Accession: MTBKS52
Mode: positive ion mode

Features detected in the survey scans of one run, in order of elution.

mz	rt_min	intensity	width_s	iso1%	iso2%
607.589	16.31	2.7e1	4	-	-
589.540	16.31	2.2e1	9	-	-
102.086	16.31	2.0e1	6	-	-
718.724	16.31	1.9e1	4	-	-
612.542	16.31	1.5e1	4	-	-
100.089	16.31	9.1e0	5	-	-
139.994	16.32	4.0e1	3	-	-
610.629	16.32	3.8e1	5	-	-
728.710	16.32	1.0e1	5	-	-
539.534	16.33	2.5e1	4	-	-
597.608	16.33	1.6e1	5	-	-
502.427	16.33	1.1e1	4	-	-
630.589	16.34	2.8e1	5	-	-
600.531	16.34	2.1e1	5	-	-
217.108	16.34	1.5e1	3	-	-
113.018	16.34	1.5e1	7	-	-
721.591	16.34	6.7e0	6	-	-
646.621	16.35	3.7e1	3	-	-
650.659	16.35	3.4e1	4	-	-
595.604	16.35	3.3e1	5	-	-
535.487	16.35	2.1e1	5	-	-
642.583	16.35	2.0e1	5	-	-
453.791	16.35	1.9e1	3	-	-
532.493	16.35	1.6e1	7	-	-
588.537	16.35	3.5e1	3	-	-
614.569	16.35	2.5e1	4	-	-
508.478	16.35	2.3e1	7	-	-
245.888	16.35	1.0e1	3	-	-
143.965	16.36	3.4e1	13	-	-
673.644	16.36	1.8e1	3	-	-
675.618	16.36	1.6e1	3	-	-
142.097	16.36	1.1e1	6	-	-
616.578	16.37	3.3e1	14	-	-
674.660	16.37	2.5e1	5	-	-
498.494	16.37	2.0e1	5	-	-
145.958	16.37	1.8e1	11	-	-
339.345	16.37	1.6e1	5	-	-
464.446	16.37	7.9e0	2	-	-
226.960	16.37	6.1e0	3	-	-
538.524	16.38	4.1e1	10	-	-
574.540	16.38	3.1e1	5	-	-
652.656	16.38	2.8e1	7	-	-
223.994	16.38	2.2e1	4	-	-
157.085	16.38	1.2e1	7	-	-
355.297	16.38	8.1e0	5	-	-
522.498	16.39	3.0e1	17	-	-
633.627	16.39	2.1e1	4	-	-
146.984	16.40	4.2e1	10	-	-
664.677	16.40	3.5e1	5	-	-
102.133	16.40	3.1e1	11	-	-
666.684	16.40	2.6e1	6	-	-
672.649	16.40	2.1e1	5	-	-
715.194	16.40	1.6e1	4	-	-
101.013	16.40	6.0e0	5	-	-
139.991	16.40	3.2e1	13	-	-
551.537	16.40	2.7e1	6	-	-
638.222	16.40	2.4e1	6	-	-
496.488	16.40	2.2e1	5	-	-
575.536	16.40	2.0e1	5	-	-
624.666	16.40	2.0e1	4	-	-
105.957	16.40	1.7e1	7	-	-
701.677	16.40	1.1e1	5	-	-
616.589	16.41	3.2e1	10	-	-
574.532	16.41	3.1e1	8	-	-
577.543	16.41	2.5e1	7	-	-
534.501	16.41	2.5e1	10	-	-
600.542	16.41	2.3e1	9	-	-
406.332	16.41	2.2e1	7	-	-
559.482	16.41	1.8e1	4	-	-
149.023	16.41	1.4e1	6	-	-
607.593	16.42	2.9e1	5	-	-
103.962	16.42	2.6e1	4	-	-
544.478	16.42	1.3e1	2	-	-
392.285	16.42	8.1e0	4	-	-
540.549	16.43	4.3e1	14	-	-
602.558	16.43	4.2e1	8	-	-
630.597	16.43	3.7e1	4	-	-
591.572	16.43	2.4e1	5	-	-
609.614	16.43	2.3e1	3	-	-
702.678	16.43	1.9e1	14	-	-
542.562	16.43	1.8e1	5	-	-
514.527	16.43	1.6e1	4	-	-
506.464	16.43	1.5e1	7	-	-
468.457	16.43	1.3e1	3	-	-
284.924	16.43	1.2e1	9	-	-
142.094	16.43	7.8e0	4	-	-
678.685	16.44	2.4e1	4	-	-
605.582	16.44	2.2e1	4	-	-
547.494	16.44	1.7e1	5	-	-
507.475	16.44	1.4e1	7	-	-
537.518	16.45	2.2e1	10	-	-
140.997	16.45	1.9e1	6	-	-
558.486	16.45	1.5e1	3	-	-
749.550	16.45	1.3e1	4	-	-
173.082	16.45	7.1e0	6	-	-
593.579	16.46	1.9e1	3	-	-
706.733	16.46	1.6e1	5	-	-
631.602	16.46	1.5e1	3	-	-
564.553	16.46	4.3e1	5	-	-
538.535	16.46	3.6e1	5	-	-
